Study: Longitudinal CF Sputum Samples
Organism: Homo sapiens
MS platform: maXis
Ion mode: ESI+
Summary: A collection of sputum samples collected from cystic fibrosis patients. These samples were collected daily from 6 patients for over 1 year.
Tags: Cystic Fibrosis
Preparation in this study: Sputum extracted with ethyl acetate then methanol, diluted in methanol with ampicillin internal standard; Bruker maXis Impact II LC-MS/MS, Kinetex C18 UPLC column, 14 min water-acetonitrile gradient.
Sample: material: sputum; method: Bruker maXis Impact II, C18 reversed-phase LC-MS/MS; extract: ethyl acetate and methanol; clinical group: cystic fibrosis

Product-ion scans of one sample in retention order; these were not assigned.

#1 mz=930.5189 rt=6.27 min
MAJOR, > 30 %: m/z 358.1674
MODERATE, 10–30 %: m/z 284.1212 359.1755 360.1815 515.2441 516.3109 764.0684
MINOR, ≤ 10 %: m/z 119.0876 295.1228 337.2646 341.1619 466.2319 516.2617 618.5669 632.2339 699.2549 924.8571 926.9920

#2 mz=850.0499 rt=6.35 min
MAJOR, > 30 %: m/z 437.1954 807.9974
MODERATE, 10–30 %: m/z 438.1996 809.0024
MINOR, ≤ 10 %: m/z 213.1811 242.1859 309.1070 344.2426 400.0805 424.2169 466.7032 508.5134 528.7952 556.2590 637.3332 772.7846 807.8860 828.4579

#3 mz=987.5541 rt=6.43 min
MAJOR, > 30 %: m/z 358.1721 542.3192
MODERATE, 10–30 %: m/z 359.1729 520.3399
MINOR, ≤ 10 %: m/z 129.1004 184.1075 230.1126 467.2991 471.2522 472.2509 504.3070 543.3156 666.6457 725.5530 793.8359 836.5140 985.5077 987.5506

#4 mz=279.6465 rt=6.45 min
MAJOR, > 30 %: m/z 124.9991 184.0717
MODERATE, 10–30 %: m/z 86.0988 104.1059 136.9332 149.0208 172.9519 180.9554 181.0254 190.9613 216.9756 240.0996
MINOR, ≤ 10 %: m/z 98.9800 146.9924 210.9728 228.9781 231.0929 257.1006

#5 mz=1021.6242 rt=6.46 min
MAJOR, > 30 %: m/z 184.0730 520.3378
MODERATE, 10–30 %: m/z 521.3425
MINOR, ≤ 10 %: m/z 185.0770 522.3433 542.3192

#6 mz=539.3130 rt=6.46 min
MAJOR, > 30 %: m/z 146.9816 337.2730 483.2480
MODERATE, 10–30 %: m/z 184.0726 539.3084
MINOR, ≤ 10 %: m/z 86.0964 95.0869 104.1077 164.9950 240.0974 338.2724 359.2571 371.1815 473.1925 484.2524 502.2590 502.3337 510.2724

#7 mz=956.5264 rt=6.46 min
MAJOR, > 30 %: m/z 542.3190
MODERATE, 10–30 %: m/z 483.2486 520.3395 543.3262
MINOR, ≤ 10 %: m/z 104.0543 121.1006 184.0692 235.1359 249.1425 328.1668 361.2782 517.3787 544.3328 552.3041 553.3084 566.3190 728.4280 853.8303

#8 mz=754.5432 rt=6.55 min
MAJOR, > 30 %: m/z 754.5409
MODERATE, 10–30 %: m/z 260.1954 382.2686 383.2693 467.3598 495.3493
MINOR, ≤ 10 %: m/z 86.0953 104.1050 129.1037 130.0870 147.1150 184.0715 268.2292 468.3666 496.3591 542.3188 711.9906 713.9655

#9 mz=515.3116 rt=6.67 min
MAJOR, > 30 %: m/z 146.9820 313.2733 459.2458
MODERATE, 10–30 %: m/z 359.1793 515.3136
MINOR, ≤ 10 %: m/z 97.0723 105.1144 125.0558 140.0656 164.9919 184.0753 240.0982 257.2441 314.2733 460.2622 478.2506 478.3681 499.2662

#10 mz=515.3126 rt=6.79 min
MAJOR, > 30 %: m/z 104.1068 459.2475
MODERATE, 10–30 %: m/z 339.2886
MINOR, ≤ 10 %: m/z 93.0454 105.1090 118.0879 146.9815 184.0721 279.1968 313.2774 335.9611 340.2892 441.2802 460.2610 468.3493 475.2140 478.3296 496.3394

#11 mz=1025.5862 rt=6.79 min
MAJOR, > 30 %: m/z 339.2870 496.3413 497.3419 502.2879 544.3376 546.2762 546.3549 547.3566
MODERATE, 10–30 %: m/z 184.0726 207.9973 340.2864 480.2947 498.3412 503.2940 518.3205 522.3481 545.3425 547.2736

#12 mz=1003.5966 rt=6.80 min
MAJOR, > 30 %: m/z 184.0725 339.2878 480.3069 522.3522
MODERATE, 10–30 %: m/z 340.2904 481.3113 523.3564
MINOR, ≤ 10 %: m/z 185.0738 496.3307 524.3641 544.3342

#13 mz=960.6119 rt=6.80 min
MAJOR, > 30 %: m/z 339.2878 480.3048
MODERATE, 10–30 %: m/z 340.2904 481.3082
MINOR, ≤ 10 %: m/z 341.2934 482.3135 544.3370

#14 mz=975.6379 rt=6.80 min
MAJOR, > 30 %: m/z 496.3376
MODERATE, 10–30 %: m/z 497.3411 544.3356 630.6147
MINOR, ≤ 10 %: m/z 104.1065 184.0718 264.2674 265.2682 339.2845 485.2595 498.3284 519.3190 522.3514 523.3510 545.3395 631.6269 954.7412 955.7344

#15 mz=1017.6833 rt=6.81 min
MAJOR, > 30 %: m/z 184.0733 496.3391 522.3542 1017.6857
MODERATE, 10–30 %: m/z 497.3393 523.3566 544.3355
MINOR, ≤ 10 %: m/z 104.1082 339.2849 340.2883 478.3260 485.2552 498.3435 518.3164 524.3685 536.3713 545.3354 625.4562

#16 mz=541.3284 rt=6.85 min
MAJOR, > 30 %: m/z 339.2893 485.2622
MODERATE, 10–30 %: m/z 146.9821 541.3263
MINOR, ≤ 10 %: m/z 86.0951 104.1046 164.9944 184.0757 240.1025 265.2515 340.2934 341.2967 361.2740 475.2180 486.2592 504.2761 522.3458

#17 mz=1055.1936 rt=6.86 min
MAJOR, > 30 %: m/z 480.3090 522.3527 523.3517 544.3359 545.3463
MODERATE, 10–30 %: m/z 524.3606 572.2896 714.4058 725.5519 1045.7186 1053.6732
MINOR, ≤ 10 %: m/z 281.1252 442.3178 592.3336 725.6003 1020.4481 1040.5785 1043.6876

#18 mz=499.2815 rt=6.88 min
MAJOR, > 30 %: m/z 459.2448
MODERATE, 10–30 %: m/z 339.2860 441.2345 475.2136
MINOR, ≤ 10 %: m/z 104.1072 184.0738 195.0024 210.9605 252.9119 379.2766 457.1942 459.3102 460.2554 476.2158 478.3259 496.3380 497.3456 499.2766

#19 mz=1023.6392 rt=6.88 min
MAJOR, > 30 %: m/z 184.0731 480.3105 502.2899 544.3334 546.2794
MODERATE, 10–30 %: m/z 339.2872 481.3010 485.2611 503.2919 522.3549 545.3403
MINOR, ≤ 10 %: m/z 244.1315 459.2487 523.3570 524.2789 546.3398 547.2766 1020.5624

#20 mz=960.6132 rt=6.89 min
MAJOR, > 30 %: m/z 339.2882 480.3078 481.3096 482.3591
MODERATE, 10–30 %: m/z 438.2966 462.2972 522.3547
MINOR, ≤ 10 %: m/z 216.0595 340.2912 419.2560 439.2940 463.3006 483.3635 523.3589 524.2998

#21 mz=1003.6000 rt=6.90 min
MAJOR, > 30 %: m/z 339.2879 480.3062 482.3617 522.3535
MODERATE, 10–30 %: m/z 184.0735 340.2943 462.2952 481.3098 523.3585
MINOR, ≤ 10 %: m/z 104.1058 308.2983 419.2614 463.2995 483.3663 504.3346 524.2859 524.3557 544.3326

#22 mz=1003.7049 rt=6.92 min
MAJOR, > 30 %: m/z 482.3597 522.3538 523.3563
MODERATE, 10–30 %: m/z 483.3612 1003.7067
MINOR, ≤ 10 %: m/z 104.1059 184.0738 339.2894 480.3078 481.3104 524.3608 544.3363

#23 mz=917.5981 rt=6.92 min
MAJOR, > 30 %: m/z 339.2890 480.3091 482.3593 544.3375
MODERATE, 10–30 %: m/z 438.2947 439.3001 481.3098 483.3660 522.3467
MINOR, ≤ 10 %: m/z 104.1060 184.0722 398.3272 462.2959 463.2977 504.3388 523.3581 545.3392 800.4754

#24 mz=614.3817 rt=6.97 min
MAJOR, > 30 %: m/z 138.0538 168.0630 186.0769 204.0855 264.2688 520.5065 521.5214
MODERATE, 10–30 %: m/z 144.0659 265.2775 366.1339 373.1689 502.4880 503.4984 544.3292
MINOR, ≤ 10 %: m/z 282.2713 490.4997 504.5060 610.9359

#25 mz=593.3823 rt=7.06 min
MAJOR, > 30 %: m/z 104.1081 147.1146 200.1372 268.2293 382.2681 383.2776 467.3599 544.3387
MODERATE, 10–30 %: m/z 147.1360 228.1279 269.2243 319.1424 387.2093 432.2185 449.2240 451.3307 495.3487 545.3510

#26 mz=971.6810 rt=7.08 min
MAJOR, > 30 %: m/z 508.3750 509.3794
MODERATE, 10–30 %: m/z 630.6161
MINOR, ≤ 10 %: m/z 104.1074 264.2695 464.3078 506.3201 506.3567 507.3626 508.2771 510.3627 612.5966 631.6237 954.7242

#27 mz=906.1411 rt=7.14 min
MAJOR, > 30 %: m/z 725.5493 906.1472
MODERATE, 10–30 %: m/z 150.0592 213.1146 452.3066 464.3163 486.3007 509.3774 551.2897 556.2431 599.2309 676.3207 733.2650 746.4467 779.8981 803.9136 879.0879 904.2349

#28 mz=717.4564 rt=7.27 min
MAJOR, > 30 %: m/z 184.0739 268.2276 382.2672 450.3331 467.3580
MODERATE, 10–30 %: m/z 87.0537 129.0964 172.0728 200.1388 261.1580 269.2267 383.2834 461.2187 467.1826 470.2764 495.3621 521.5065 614.5815

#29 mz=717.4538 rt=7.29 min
MAJOR, > 30 %: m/z 184.0714 382.2655
MODERATE, 10–30 %: m/z 185.0773 268.2253 393.1950 467.3607 495.3678 497.2339 675.4030
MINOR, ≤ 10 %: m/z 141.0773 200.1385 228.1316 340.2941 353.2509 371.2512 383.2583 481.1657 680.0891

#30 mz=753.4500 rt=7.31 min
MAJOR, > 30 %: m/z 184.0735 753.4528
MINOR, ≤ 10 %: m/z 97.1024 113.0694 120.0913 169.1309 173.1273 184.1580 203.1748 227.0900 253.1061 282.0531 383.1634 385.2697 467.3556 496.3557 610.5244 635.5234

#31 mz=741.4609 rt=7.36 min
MAJOR, > 30 %: m/z 120.0803 279.1680 320.1044
MODERATE, 10–30 %: m/z 184.0731 280.1732 303.0853 313.2731 321.1054 338.1153 451.2028 469.2111 599.4974
MINOR, ≤ 10 %: m/z 121.0818 208.1152 235.1048 376.1862 463.3028 600.4974

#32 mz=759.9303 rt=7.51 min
MAJOR, > 30 %: m/z 184.0723 756.5544
MODERATE, 10–30 %: m/z 103.0543 204.0818 274.0879 292.1058 353.1508 366.1394 367.1317 502.5109 508.3293 520.5096 570.3129 724.5927 757.5455
MINOR, ≤ 10 %: m/z 197.0785 503.5218 506.0086

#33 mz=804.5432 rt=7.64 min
MAJOR, > 30 %: m/z 184.0716
MODERATE, 10–30 %: m/z 185.0738 619.5261 620.5338
MINOR, ≤ 10 %: m/z 101.0609 120.0774 123.0834 146.9840 211.0937 225.1095 297.1268 532.3540 603.5237 605.5411 621.4935 631.7634 679.4052 742.8977

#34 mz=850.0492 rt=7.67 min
MAJOR, > 30 %: m/z 808.0021
MODERATE, 10–30 %: m/z 184.0777 204.0877 419.2126 471.2639 809.0066
MINOR, ≤ 10 %: m/z 123.0432 146.0798 161.1350 275.1006 415.3123 445.2134 454.2169 537.2709 579.3482 648.9784 692.5036 698.5178

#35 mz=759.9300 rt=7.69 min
MAJOR, > 30 %: m/z 168.0663 184.0719 204.0873 274.0897 366.1359 520.5038 756.5663 757.5566
MODERATE, 10–30 %: m/z 138.0552 185.0797 264.2738 275.0974 292.1004 428.2706 502.4920 521.5144 657.2390 743.5803

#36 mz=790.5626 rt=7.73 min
MAJOR, > 30 %: m/z 184.0722 605.5463 606.5536
MODERATE, 10–30 %: m/z 264.2675 267.2650 607.5656 647.5059 649.5209 651.5247 788.5334
MINOR, ≤ 10 %: m/z 164.0069 319.1845 339.2843 499.3141 603.5291 605.6926 648.5381 650.5220

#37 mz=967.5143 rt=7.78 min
MAJOR, > 30 %: m/z 237.1237 577.2397 630.6158 705.2922
MODERATE, 10–30 %: m/z 120.0820 238.1281 504.1671 555.2422 683.3093 742.9047 792.4244 804.3631 842.4678 890.9857 901.4880 903.4578 930.8368 967.5168

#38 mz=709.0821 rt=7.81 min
MAJOR, > 30 %: m/z 184.0725 185.0767
MODERATE, 10–30 %: m/z 186.0746 382.2703 705.5792 709.0776
MINOR, ≤ 10 %: m/z 200.1410 231.1939 255.1416 268.2232 280.1687 291.0757 309.1337 335.1446 409.2163 687.5740 706.5939 706.8967

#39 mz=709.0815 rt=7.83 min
MAJOR, > 30 %: m/z 184.0724 186.0768
MODERATE, 10–30 %: m/z 185.0755 705.5695 706.5873 709.0867
MINOR, ≤ 10 %: m/z 240.2356 362.2948 370.6961 382.2685 383.2685 384.2001 407.1953 450.3306 467.3568 496.3633 521.4105 576.3174

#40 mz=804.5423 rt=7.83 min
MAJOR, > 30 %: m/z 184.0728
MODERATE, 10–30 %: m/z 619.5313
MINOR, ≤ 10 %: m/z 124.9978 142.1000 186.0661 195.0978 264.2638 341.3042 495.4148 603.5433 604.5273 605.5448 620.5325 621.5383 622.5404 697.5232 798.9688 804.5536

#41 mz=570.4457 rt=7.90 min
MAJOR, > 30 %: m/z 181.0982 237.1590 329.1452 441.2740
MODERATE, 10–30 %: m/z 219.1713 238.1639 330.1490 385.2122 386.2216
MINOR, ≤ 10 %: m/z 109.0623 125.0203 149.0578 182.1006 214.1276 220.1775 237.1991 356.7359 442.2792

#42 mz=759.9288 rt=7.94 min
MAJOR, > 30 %: m/z 184.0723 204.0855 274.0909 292.1030 366.1390 520.5075
MODERATE, 10–30 %: m/z 138.0534 167.0335 168.0646 186.0756 264.2679 367.1420 502.4969 521.5110 657.2347 756.5515 757.5539
MINOR, ≤ 10 %: m/z 197.0436

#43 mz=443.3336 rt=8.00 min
MAJOR, > 30 %: m/z 443.3333
MODERATE, 10–30 %: m/z 213.9796
MINOR, ≤ 10 %: m/z 119.0873 133.1131 135.1139 138.0585 153.0023 165.0913 167.0602 175.1472 183.0665 253.1349 253.9583 255.1100 283.1568 303.2254 341.1598 409.3431

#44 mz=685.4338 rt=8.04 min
MAJOR, > 30 %: m/z 685.4309
MODERATE, 10–30 %: m/z 184.0723 264.2667
MINOR, ≤ 10 %: m/z 121.0631 133.1035 319.2060 327.7189 330.9880 341.1573 355.1174 411.2870 437.2097 495.1027 552.3231 553.3676 562.4316 581.2365 609.3984

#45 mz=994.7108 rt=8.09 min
MAJOR, > 30 %: m/z 994.7202
MODERATE, 10–30 %: m/z 329.1552 648.6317 666.6398 667.6503 725.5683 805.5468 965.9728
MINOR, ≤ 10 %: m/z 190.0500 204.0822 245.0751 474.1922 567.3926 649.5848 649.6267 726.5630 886.5095 992.6871

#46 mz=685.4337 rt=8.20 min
MAJOR, > 30 %: m/z 685.4331
MINOR, ≤ 10 %: m/z 125.0963 135.0872 139.0713 167.0292 184.0742 219.0948 237.1045 239.0860 339.1385 388.3216 475.2054 496.2683 496.4170 498.2657 552.3250 608.3960 609.3960

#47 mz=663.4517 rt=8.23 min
MAJOR, > 30 %: m/z 184.0745 439.2018 495.2621 551.3263 607.3823
MODERATE, 10–30 %: m/z 496.2609 552.3244 608.3964 663.4568
MINOR, ≤ 10 %: m/z 196.1387 269.1436 281.1300 341.3068 367.1728 375.2457 440.2036 497.2559 553.3262

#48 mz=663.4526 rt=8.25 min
MAJOR, > 30 %: m/z 184.0730 495.2668 551.3286 607.3844
MODERATE, 10–30 %: m/z 439.1993 496.2615 497.2742 552.3280 608.3910
MINOR, ≤ 10 %: m/z 125.0355 140.0677 152.0862 295.1801 339.2344 383.1454 443.2562 661.4507 663.4543

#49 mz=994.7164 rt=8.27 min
MAJOR, > 30 %: m/z 994.7214
MODERATE, 10–30 %: m/z 648.6240 666.6445 667.6496
MINOR, ≤ 10 %: m/z 108.0880 264.2701 329.1642 534.9246 608.3913 633.3660 649.6301 657.2275 668.6455 725.5645 726.5507 980.7402 985.9666 992.7210

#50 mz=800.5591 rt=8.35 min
MAJOR, > 30 %: m/z 184.0722 619.5184
MODERATE, 10–30 %: m/z 138.0545 204.0834 318.3146 322.3383 354.2766 361.2720 385.2740 387.2804 413.2159 417.1555 459.2421 545.3046 617.5034 706.9597 745.4841
MINOR, ≤ 10 %: m/z 246.0847

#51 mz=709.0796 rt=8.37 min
MAJOR, > 30 %: m/z 184.0722
MODERATE, 10–30 %: m/z 185.0739 186.0747 383.1668 705.5823
MINOR, ≤ 10 %: m/z 167.1054 187.0847 247.0555 268.2249 339.1399 349.1373 350.1214 355.1308 382.2779 383.2041 397.1743 465.3315 706.5948

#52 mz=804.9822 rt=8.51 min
MAJOR, > 30 %: m/z 184.0737
MODERATE, 10–30 %: m/z 223.1048 382.2696 467.3604 495.3553 619.5283 621.5397
MINOR, ≤ 10 %: m/z 120.0788 140.0662 385.2711 496.3602 603.5400 620.5312 622.5487 636.8918 693.4278 745.4808 802.5778

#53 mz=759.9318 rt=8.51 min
MAJOR, > 30 %: m/z 184.0737 204.0862 274.0905 366.1371 520.5068
MODERATE, 10–30 %: m/z 292.1036 657.2424 756.5563
MINOR, ≤ 10 %: m/z 99.0449 126.0559 138.0570 168.0640 367.1408 368.1512 444.2898 502.4990 521.5165 757.5464

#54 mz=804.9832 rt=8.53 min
MAJOR, > 30 %: m/z 184.0730
MODERATE, 10–30 %: m/z 223.1072 382.2730 603.5308 619.5333
MINOR, ≤ 10 %: m/z 140.0662 185.0718 385.2817 387.2804 417.2862 495.3514 605.5508 620.5283 621.5645 622.5413 642.4223 693.4282 795.9870

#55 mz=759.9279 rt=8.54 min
MAJOR, > 30 %: m/z 184.0720 204.0858 274.0908 366.1368 756.5467
MODERATE, 10–30 %: m/z 138.0548 168.0644 292.1005 367.1372 520.5067 657.2369 757.5627
MINOR, ≤ 10 %: m/z 167.0348 186.0729 264.2657 339.2944 528.3129 577.5214

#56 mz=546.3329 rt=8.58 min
MAJOR, > 30 %: m/z 319.1068 375.1714
MODERATE, 10–30 %: m/z 119.0849 320.1128 376.1725 431.2327
MINOR, ≤ 10 %: m/z 109.1016 133.0642 181.0863 263.0461 263.1270 377.1706 393.1798 432.2415 487.2995 488.2976 509.2711 531.2750

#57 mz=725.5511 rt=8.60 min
MAJOR, > 30 %: m/z 184.0723 337.2762 361.2725 666.4805 685.4330
MODERATE, 10–30 %: m/z 194.1181 203.1796 279.2643 362.2810 364.2616 388.2587 509.2785 542.4903 543.4966 551.3289 607.3884 686.4414 725.5568

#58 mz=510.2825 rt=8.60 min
MAJOR, > 30 %: m/z 453.2187 510.2833
MODERATE, 10–30 %: m/z 104.1058 169.0872 177.0879 195.0978 397.1656 454.2290
MINOR, ≤ 10 %: m/z 109.1022 124.9983 125.0724 221.1129 263.1177 267.1658 294.1250 320.1955 350.0808 363.2185

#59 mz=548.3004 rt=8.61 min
MAJOR, > 30 %: m/z 119.0848 263.1280
MODERATE, 10–30 %: m/z 133.0644 319.1093 374.3788 375.1718 392.3907
MINOR, ≤ 10 %: m/z 111.0441 120.0897 129.0509 135.0810 207.1021 375.3818 376.1762 393.3927 431.2318 472.3521 546.3937

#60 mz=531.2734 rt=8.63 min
MAJOR, > 30 %: m/z 119.0859
MODERATE, 10–30 %: m/z 120.0920 133.0627 135.0812 529.3808
MINOR, ≤ 10 %: m/z 137.0607 138.0664 161.0938 163.1611 187.0734 244.1058 255.1221 256.0062 263.1277 265.1445 419.3300 433.2900 460.2962

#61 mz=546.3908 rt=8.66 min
MAJOR, > 30 %: m/z 374.3768 392.3864
MODERATE, 10–30 %: m/z 119.0869 155.0101 319.1062 375.1714 375.3811 376.1712 393.3875 431.2386 473.3538 528.3782 546.3856
MINOR, ≤ 10 %: m/z 95.0845 136.1122 263.1277 432.2330 472.3478

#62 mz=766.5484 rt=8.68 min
MAJOR, > 30 %: m/z 184.0740 625.5157
MODERATE, 10–30 %: m/z 626.5212
MINOR, ≤ 10 %: m/z 101.0699 117.0723 129.0596 185.0773 203.1768 204.0842 279.1551 308.2890 330.2747 339.2874 340.2888 387.2888 623.4999 624.5104 627.5451

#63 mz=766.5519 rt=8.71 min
MAJOR, > 30 %: m/z 184.0728
MODERATE, 10–30 %: m/z 625.5172 626.5184
MINOR, ≤ 10 %: m/z 125.0002 135.1149 185.0737 203.1791 265.2498 269.2297 337.2644 339.2885 623.5057 624.5132 627.5214

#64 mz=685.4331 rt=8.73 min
MAJOR, > 30 %: m/z 184.0719 685.4343
MINOR, ≤ 10 %: m/z 81.0689 124.9971 185.0747 261.1429 287.0724 496.2596 497.2690 498.2672 551.3256 553.3374 608.3900 609.3952 610.4043 664.4534 665.4621 666.4578

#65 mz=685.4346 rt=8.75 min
MAJOR, > 30 %: m/z 184.0728 685.4349
MINOR, ≤ 10 %: m/z 86.0951 124.9983 184.1066 496.2684 552.3219 608.3887 609.3934 665.4525

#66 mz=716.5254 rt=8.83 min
MAJOR, > 30 %: m/z 184.0721 575.5002
MODERATE, 10–30 %: m/z 576.5071
MINOR, ≤ 10 %: m/z 93.0700 104.1087 107.0836 121.1012 135.1174 182.1262 185.0788 197.0775 224.0262 237.2215 265.2589 311.2399 367.2347 405.4027 577.5162

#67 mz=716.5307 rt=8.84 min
MAJOR, > 30 %: m/z 184.0726 575.5015
MODERATE, 10–30 %: m/z 576.5068
MINOR, ≤ 10 %: m/z 95.0849 111.0776 112.1140 124.9988 133.0817 149.0219 181.0823 185.0774 239.2328 293.1678 295.1562 311.2483 313.0766 337.2704 577.5100

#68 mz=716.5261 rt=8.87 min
MAJOR, > 30 %: m/z 184.0723 575.4976
MODERATE, 10–30 %: m/z 576.5005
MINOR, ≤ 10 %: m/z 85.1040 95.0841 97.1057 123.0392 140.0635 161.1299 185.0749 195.1066 224.0743 253.1106 281.2642 327.1445 329.1033 339.1442 497.3373

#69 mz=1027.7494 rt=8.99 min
MAJOR, > 30 %: m/z 685.4330 686.4340
MODERATE, 10–30 %: m/z 687.4467
MINOR, ≤ 10 %: m/z 361.2633 363.1748 363.2223 364.1842 365.1363 365.1929 365.2991 366.1634 366.3132 367.1739 369.1908 381.1859 663.4460 703.4267 804.5403

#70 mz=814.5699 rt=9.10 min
MAJOR, > 30 %: m/z 184.0736
MODERATE, 10–30 %: m/z 185.0777 755.4960
MINOR, ≤ 10 %: m/z 146.9816 186.0802 208.0006 264.2667 609.5287 610.5148 627.5317 629.5505 631.4969 632.5187 753.4758 756.4968 810.5832 811.6055 814.5648

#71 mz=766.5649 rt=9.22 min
MAJOR, > 30 %: m/z 184.0737
MODERATE, 10–30 %: m/z 623.5030 624.5068 625.5164
MINOR, ≤ 10 %: m/z 86.0954 101.0711 123.0396 185.0755 203.1782 235.1345 306.2723 339.2894 340.2861 626.5249 764.5546 766.5639

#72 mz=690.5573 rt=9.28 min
MAJOR, > 30 %: m/z 184.0718
MODERATE, 10–30 %: m/z 687.4395 688.4350
MINOR, ≤ 10 %: m/z 123.0894 159.1252 185.0782 209.0797 211.2102 234.1572 280.2651 296.1831 312.2889 329.1533 385.2328 549.4854 575.5072 590.4783 686.4387

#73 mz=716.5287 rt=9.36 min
MAJOR, > 30 %: m/z 184.0732
MODERATE, 10–30 %: m/z 185.0777 575.5039
MINOR, ≤ 10 %: m/z 123.0422 145.1023 179.1219 182.0359 186.0760 239.2392 263.2349 282.2802 306.2762 321.2395 329.1608 337.2767 445.3735 573.4822 576.5119

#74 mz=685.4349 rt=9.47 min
MAJOR, > 30 %: m/z 685.4327
MINOR, ≤ 10 %: m/z 123.0427 137.0570 139.0752 179.0702 184.0714 195.0969 255.1222 329.1610 425.2195 496.2692 497.2682 498.2408 552.3203 553.3328 608.3955 609.4069 665.4656
